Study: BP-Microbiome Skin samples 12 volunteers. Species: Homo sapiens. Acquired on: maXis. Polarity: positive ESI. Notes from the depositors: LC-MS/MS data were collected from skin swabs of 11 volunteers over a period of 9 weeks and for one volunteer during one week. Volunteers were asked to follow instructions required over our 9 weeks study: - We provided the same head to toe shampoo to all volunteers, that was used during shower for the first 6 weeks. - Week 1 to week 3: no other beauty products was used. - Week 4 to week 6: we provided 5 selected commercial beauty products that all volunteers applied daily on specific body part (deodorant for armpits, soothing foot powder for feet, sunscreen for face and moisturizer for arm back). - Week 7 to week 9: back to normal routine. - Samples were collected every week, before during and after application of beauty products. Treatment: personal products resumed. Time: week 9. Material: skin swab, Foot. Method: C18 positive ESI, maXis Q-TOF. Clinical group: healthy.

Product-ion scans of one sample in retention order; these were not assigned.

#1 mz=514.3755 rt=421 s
#Ion m/z  Height
89.056  31
99.117  33
111.119  31
113.134  34
133.087  83
134.081  33
146.092  37
155.010  31
155.098  37
170.994  31
173.027  30
177.114  100
190.132  37
208.142  33
253.163  31
255.954  45
270.129  32
272.267  31
317.701  30
341.317  33
342.309  78
342.737  38
342.778  32
345.751  35
372.954  38
386.812  39
406.740  32
414.759  85
415.262  61
497.854  32
505.857  46
505.919  31
506.362  70
506.874  45
508.341  58
509.327  39

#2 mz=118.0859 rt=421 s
#Ion m/z  Height
98.715  35
118.086  100

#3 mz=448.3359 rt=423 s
#Ion m/z  Height
87.043  43
91.065  39
133.086  100
134.088  37
148.876  43
177.116  42
199.130  44
208.128  35
208.148  37
219.133  43
221.139  37
241.132  41
243.149  44
276.155  41
277.210  34
287.181  48
315.281  34
320.887  38
329.700  39
336.911  35
337.104  42
340.206  65
341.216  43
348.719  62
351.202  36
369.301  56
392.825  35
417.795  44
432.311  34
434.472  40
437.261  33
439.828  41
440.329  66
440.829  33
442.304  55
446.781  34

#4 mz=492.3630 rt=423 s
#Ion m/z  Height
88.050  36
89.060  42
114.135  37
115.076  50
133.086  78
140.067  40
144.079  43
154.095  36
166.962  47
177.107  51
181.121  41
182.078  35
196.084  36
201.169  40
215.123  42
221.136  47
222.139  41
239.153  53
272.172  46
288.918  47
296.188  44
323.227  44
330.245  44
384.733  55
392.751  100
395.216  36
426.277  36
446.231  37
447.302  40
461.276  37
474.350  43
483.848  38
484.347  44
484.861  37
488.381  38
492.361  42

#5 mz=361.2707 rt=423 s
#Ion m/z  Height
82.942  26
107.086  26
110.108  23
149.136  21
152.151  21
163.074  39
163.096  33
164.082  68
226.950  11
231.927  32
251.171  20
257.225  14
289.175  25
295.094  18
341.355  28
345.208  26
359.248  34
361.271  100

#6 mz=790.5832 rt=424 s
#Ion m/z  Height
93.072  20
113.133  15
117.095  19
133.084  18
133.103  25
134.091  19
151.111  15
177.112  31
178.005  17
183.213  18
190.933  23
195.128  18
217.102  18
241.145  20
245.287  20
265.157  16
287.164  19
291.197  19
307.090  21
308.199  17
343.227  17
353.176  15
377.204  20
391.235  16
433.151  29
483.272  19
545.145  18
545.284  15
588.803  20
607.236  18
689.150  16
743.402  17
773.560  18
775.567  18
787.590  17
790.584  100

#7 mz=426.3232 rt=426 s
#Ion m/z  Height
85.100  24
89.060  25
95.870  26
99.112  28
113.088  23
115.058  26
117.094  27
123.083  21
133.086  55
151.100  52
177.108  60
178.108  27
188.106  25
199.128  22
201.133  27
210.910  25
217.198  31
221.136  22
227.145  24
274.173  32
288.924  27
308.855  24
318.192  100
318.701  57
329.193  29
336.852  23
377.215  25
411.364  23
415.251  47
417.810  40
418.299  30
418.808  24
419.231  25
419.801  35
423.319  23
424.260  29

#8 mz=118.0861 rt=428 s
#Ion m/z  Height
100.025  23
118.086  100

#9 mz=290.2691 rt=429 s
#Ion m/z  Height
90.974  75
94.074  93
99.041  71
111.114  82
125.132  89
197.130  78
214.983  11
227.243  33
240.963  96
248.905  85
254.180  82
255.989  69
262.877  100

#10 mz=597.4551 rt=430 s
#Ion m/z  Height
89.060  68
121.104  36
132.988  26
133.085  96
135.087  24
177.113  76
180.151  26
183.207  30
220.132  44
221.157  34
227.231  27
239.152  28
240.155  30
256.232  37
265.176  31
267.171  35
271.267  76
272.263  32
299.168  33
315.283  25
327.199  48
352.078  37
353.224  26
377.331  29
413.148  31
415.280  29
416.261  25
494.343  36
537.350  26
553.433  24
560.296  27
561.353  30
564.251  25
579.439  25
581.422  33
597.448  100

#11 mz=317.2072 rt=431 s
#Ion m/z  Height
96.086  36
105.036  23
111.122  24
112.913  3
139.109  7
145.097  21
148.086  36
165.126  30
181.020  30
202.899  32
207.987  29
211.211  20
220.105  19
237.176  28
261.129  28
277.124  27
282.250  30
287.009  27
299.261  39
300.959  20
317.207  100

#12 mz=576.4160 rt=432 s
#Ion m/z  Height
92.062  6
133.087  6
137.095  8
141.052  9
153.124  9
171.113  5
179.144  7
221.109  9
233.112  7
253.227  7
261.972  6
303.184  7
315.240  6
317.205  6
318.225  7
321.229  5
359.208  6
377.015  5
397.347  6
398.346  6
438.188  7
444.280  6
471.273  5
479.385  7
496.416  13
498.427  6
499.439  5
505.320  6
521.422  6
529.213  6
566.671  5
573.468  6
574.330  5
574.473  5
574.583  6
576.415  100

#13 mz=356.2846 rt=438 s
#Ion m/z  Height
91.056  18
149.104  16
153.124  24
156.147  20
161.130  17
162.034  9
165.052  24
167.112  24
175.070  25
185.888  16
197.219  21
207.063  15
209.193  15
213.154  22
242.846  14
245.227  14
246.231  12
288.918  16
293.307  16
294.173  11
294.231  22
302.966  19
331.214  15
332.362  26
335.195  13
336.893  17
338.348  21
339.335  15
340.654  8
354.279  26
356.284  100

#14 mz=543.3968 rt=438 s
#Ion m/z  Height
89.060  46
117.089  38
133.087  42
164.111  25
177.112  49
188.092  18
221.140  30
230.152  22
240.901  22
259.170  18
266.165  18
277.097  20
282.197  19
287.147  19
287.177  18
296.691  18
316.176  21
317.712  19
327.757  19
329.306  31
350.766  20
371.782  18
392.750  20
393.259  20
414.766  21
428.250  30
428.277  20
436.775  27
499.004  18
534.882  100
535.384  72
535.893  48
539.169  21
540.467  21
541.448  18
543.401  58

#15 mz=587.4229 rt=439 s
#Ion m/z  Height
177.108  100
199.130  70
210.146  45
221.136  63
226.959  51
227.124  44
231.144  47
256.263  49
262.152  45
273.147  59
276.872  45
283.206  67
284.915  41
292.198  43
311.257  51
337.272  67
355.286  43
375.326  48
408.249  44
421.236  43
428.184  51
437.190  56
459.325  41
526.359  41
529.355  55
567.254  47
567.448  79
569.443  41
578.903  45
579.429  54
580.420  42
584.453  50
585.388  41
585.445  62
585.556  64
587.427  86

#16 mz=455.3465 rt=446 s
#Ion m/z  Height
85.098  29
89.057  41
95.088  33
107.096  34
133.088  36
140.067  35
151.094  33
169.107  32
177.114  38
184.892  40
195.034  31
197.088  33
199.147  30
213.131  38
221.132  41
239.142  36
251.118  38
257.292  45
265.164  41
266.191  33
286.717  43
336.080  36
340.208  67
340.709  69
341.216  38
341.407  32
409.338  49
413.334  36
416.947  30
418.291  35
438.355  36
446.825  100
447.336  51
448.316  39
449.315  31
455.344  31

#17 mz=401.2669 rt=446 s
#Ion m/z  Height
89.060  21
115.838  2
124.080  18
133.084  14
134.091  12
137.135  17
158.967  12
161.107  20
163.874  2
171.118  12
189.171  13
218.069  17
219.178  10
220.176  16
224.165  4
225.017  15
245.252  19
296.195  10
299.165  11
313.115  13
315.660  12
353.232  17
357.335  7
365.308  12
383.310  5
384.329  15
397.199  12
399.262  8
399.300  12
401.267  100

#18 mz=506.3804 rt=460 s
#Ion m/z  Height
83.089  35
89.060  74
99.117  50
111.076  41
112.131  32
117.090  38
124.078  33
133.085  84
166.097  32
177.112  89
197.108  32
197.133  33
199.131  56
211.247  29
212.244  34
221.138  51
232.127  34
243.151  49
274.186  30
340.698  31
362.222  32
378.786  33
384.238  78
384.739  50
393.255  52
395.220  34
427.305  49
489.111  30
497.871  88
498.370  100
498.869  55
499.366  29
500.341  44
501.342  73
503.381  32
506.383  50

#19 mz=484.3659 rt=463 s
#Ion m/z  Height
89.063  30
97.102  29
99.116  32
100.116  30
109.097  37
127.148  49
133.087  100
134.088  28
142.091  33
146.088  36
177.114  44
199.127  36
210.118  33
230.148  33
241.142  33
252.162  28
254.148  61
285.136  28
295.699  29
362.225  71
362.729  70
363.229  34
370.260  35
370.732  28
371.750  29
373.217  31
373.711  31
425.297  30
459.289  28
466.401  36
467.328  53
475.746  27
475.850  71
476.353  40
476.855  85
478.328  49

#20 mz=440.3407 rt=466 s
#Ion m/z  Height
81.070  47
85.105  58
89.057  36
99.116  49
102.065  44
111.073  69
115.078  43
133.085  56
134.088  49
155.140  41
174.133  43
199.131  48
208.125  50
217.122  39
221.136  36
232.136  61
243.146  50
276.158  42
289.162  57
301.135  47
309.177  38
318.197  44
318.708  59
329.189  57
337.278  55
385.313  67
389.291  50
393.235  64
425.374  38
431.832  43
432.322  83
432.819  100
434.302  38
434.804  57
435.899  40
438.417  47

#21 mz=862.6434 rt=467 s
#Ion m/z  Height
117.097  27
133.087  17
139.078  16
158.126  30
169.192  15
173.095  14
177.112  43
184.892  17
205.145  18
211.237  13
223.151  11
231.114  16
281.169  15
285.220  13
288.922  17
296.893  12
343.325  12
344.329  12
418.885  12
418.926  12
429.835  16
466.740  12
475.260  12
481.361  20
517.372  14
525.247  12
533.195  16
586.090  12
629.131  13
654.421  17
719.478  12
727.461  19
735.514  16
788.785  12
856.145  14
862.642  100

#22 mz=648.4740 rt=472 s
#Ion m/z  Height
121.100  7
140.070  7
163.073  6
171.014  5
174.994  5
177.107  6
179.128  7
181.049  6
183.101  6
184.884  7
203.117  6
211.095  6
221.228  7
237.133  5
241.086  7
247.815  6
256.171  8
281.179  6
283.246  6
301.209  9
332.322  10
349.184  9
368.197  6
372.207  7
376.872  6
393.247  7
395.225  5
431.308  5
524.281  6
585.374  6
628.443  6
628.563  6
630.084  6
645.423  13
645.804  6
648.474  100

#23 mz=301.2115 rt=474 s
#Ion m/z  Height
255.211  22
258.252  34
278.857  27
301.211  100

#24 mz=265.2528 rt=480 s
#Ion m/z  Height
128.118  27
149.126  34
155.138  40
163.172  12
169.032  54
192.176  49
247.189  28
247.250  57
265.257  100

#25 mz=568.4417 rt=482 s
#Ion m/z  Height
101.077  26
133.086  43
143.081  26
163.111  27
183.141  30
185.100  28
198.043  28
211.130  36
231.189  37
231.942  33
253.103  30
266.278  30
283.266  39
328.203  49
330.411  22
369.361  34
409.298  26
417.344  33
420.669  40
437.323  36
442.359  30
445.182  25
449.234  21
467.354  25
484.321  25
523.412  21
531.103  36
534.398  23
551.445  43
552.349  29
552.449  25
553.419  22
554.280  32
558.735  24
566.349  27
568.442  100

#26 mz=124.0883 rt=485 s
#Ion m/z  Height
107.055  24
124.086  100

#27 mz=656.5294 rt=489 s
#Ion m/z  Height
83.045  10
112.122  14
116.844  13
117.089  15
133.084  25
133.099  13
140.072  11
177.108  12
177.130  13
181.949  14
197.121  12
207.071  14
233.076  13
233.182  10
258.112  12
261.718  13
280.843  11
284.814  12
317.216  11
357.342  11
379.238  12
415.256  12
446.832  14
451.196  14
453.327  11
458.386  12
461.289  14
495.276  12
594.358  11
595.139  12
613.429  13
641.500  11
651.287  11
653.424  17
654.446  20
656.522  100

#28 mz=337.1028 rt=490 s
#Ion m/z  Height
89.062  23
97.096  39
135.008  33
135.890  4
151.079  36
159.127  15
160.981  25
173.129  46
203.049  32
208.211  21
217.081  33
227.199  33
236.002  4
281.276  39
298.158  4
319.298  37
330.809  23
335.180  34
335.264  29
337.107  100

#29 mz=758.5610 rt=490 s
#Ion m/z  Height
89.062  72
117.087  56
125.096  37
133.087  100
161.083  37
213.119  51
221.139  46
264.242  38
280.892  45
307.150  55
311.285  45
316.229  59
326.298  61
339.225  37
397.294  41
399.242  49
415.317  40
465.367  48
465.907  37
476.344  36
507.369  50
563.402  37
578.382  58
587.651  39
595.401  40
598.811  61
625.357  51
645.446  49
665.949  35
666.806  40
689.453  45
713.556  44
756.500  69
756.549  68
756.588  43
758.559  96

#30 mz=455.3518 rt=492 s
#Ion m/z  Height
95.093  54
99.081  89
109.108  92
155.031  89
176.116  55
191.172  50
205.079  57
205.122  65
216.923  63
217.201  58
233.155  87
235.126  52
241.000  57
245.187  52
251.039  52
259.225  55
261.142  49
267.152  67
275.162  68
305.213  64
317.251  52
318.215  100
323.260  81
326.294  54
331.185  49
343.168  54
347.250  64
369.148  81
378.340  52
395.323  88
411.174  49
414.373  57
440.025  62
441.302  54
441.365  61
450.339  52

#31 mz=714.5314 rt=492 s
#Ion m/z  Height
82.942  34
89.056  34
96.873  46
110.002  41
111.118  33
133.088  37
155.187  36
170.833  33
175.112  47
193.120  31
200.862  36
212.246  28
219.145  36
219.186  32
227.130  36
299.034  30
301.080  34
327.228  28
343.224  30
352.287  30
372.252  31
441.377  53
455.322  29
491.355  32
497.908  30
550.314  28
591.425  33
592.359  30
599.478  32
615.928  32
624.741  28
695.448  31
697.520  31
697.561  32
711.396  28
714.534  100

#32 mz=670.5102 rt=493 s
#Ion m/z  Height
89.062  27
117.087  23
133.086  24
133.099  26
137.005  21
145.145  20
146.126  24
154.026  20
161.112  25
185.888  25
219.166  21
225.157  25
225.225  20
245.168  29
262.861  23
299.292  23
316.791  22
338.230  19
411.231  23
415.252  25
421.342  21
425.355  26
427.371  23
448.333  26
479.099  23
489.370  19
529.332  20
543.656  26
583.298  21
593.535  26
602.377  24
608.614  20
635.490  30
641.412  21
651.465  20
670.504  100

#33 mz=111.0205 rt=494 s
#Ion m/z  Height
99.512  32
100.011  17
100.510  16
101.475  10
108.517  100
108.699  4
108.829  9
109.019  35
109.514  16

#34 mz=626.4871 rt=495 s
#Ion m/z  Height
80.945  26
87.042  24
89.059  30
101.095  29
128.154  31
133.085  22
159.095  34
173.145  32
177.117  21
195.125  22
252.869  20
257.190  21
261.146  30
273.160  34
286.841  29
293.178  20
296.338  20
298.241  33
331.225  25
334.289  34
339.250  28
358.162  26
399.214  28
421.354  29
427.185  28
436.355  33
443.837  27
451.356  30
465.375  27
508.964  21
523.249  21
577.450  26
609.489  42
610.425  28
624.339  33
626.491  100

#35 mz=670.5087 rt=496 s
#Ion m/z  Height
121.104  44
127.036  43
133.083  38
164.101  37
167.106  36
171.113  35
187.109  41
211.263  63
214.119  38
218.187  41
221.151  58
227.954  38
261.107  38
280.183  44
297.208  49
302.205  32
319.230  53
322.224  43
337.115  43
375.226  36
385.250  39
387.250  41
395.794  32
397.306  34
406.833  37
423.344  33
444.260  44
463.285  45
468.709  36
471.368  49
485.692  56
509.404  41
653.653  33
659.450  50
668.496  50
670.500  100

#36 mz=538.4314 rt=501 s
#Ion m/z  Height
117.052  24
117.089  35
131.072  31
133.085  41
135.094  35
146.913  31
153.085  24
154.922  37
173.082  28
184.892  26
205.108  23
217.184  34
249.134  24
264.277  45
265.270  31
272.267  39
284.818  35
300.880  24
341.319  40
343.323  36
352.941  36
353.307  30
360.019  27
371.156  26
442.309  25
449.378  32
492.868  30
493.410  46
494.401  27
511.407  34
521.432  38
522.428  58
523.412  30
532.341  34
535.469  26
538.434  100

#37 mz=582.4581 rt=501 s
#Ion m/z  Height
89.054  34
109.099  38
112.118  47
121.107  53
122.106  54
131.110  37
133.080  38
158.962  39
158.997  33
174.941  44
177.107  47
190.096  40
221.148  100
225.157  40
230.151  44
239.152  41
252.866  29
260.828  59
301.128  40
309.034  33
311.285  36
317.173  41
318.871  43
329.823  37
344.805  31
379.830  46
380.024  49
381.778  34
383.372  99
401.812  50
449.243  32
449.331  39
512.847  40
565.459  61
575.694  32
582.459  36

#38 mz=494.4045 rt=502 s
#Ion m/z  Height
85.096  17
89.058  23
99.114  16
115.112  17
133.087  21
151.096  24
161.082  27
177.115  37
183.053  16
184.890  36
222.916  21
239.121  23
239.153  24
257.710  22
267.156  24
269.157  20
286.857  19
293.862  19
298.852  20
301.904  20
320.873  22
344.761  18
367.316  20
378.816  17
448.796  21
449.386  27
450.394  19
458.709  17
477.394  27
478.355  21
479.377  19
479.464  19
480.344  19
483.150  20
492.431  17
494.411  100

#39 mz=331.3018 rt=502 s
#Ion m/z  Height
87.025  49
107.968  20
125.036  25
149.058  100
149.082  72
165.095  31
203.063  54
214.083  32
227.067  44
261.158  50
313.298  42
331.302  66

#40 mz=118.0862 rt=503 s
#Ion m/z  Height
108.520  42
110.511  53
118.086  100
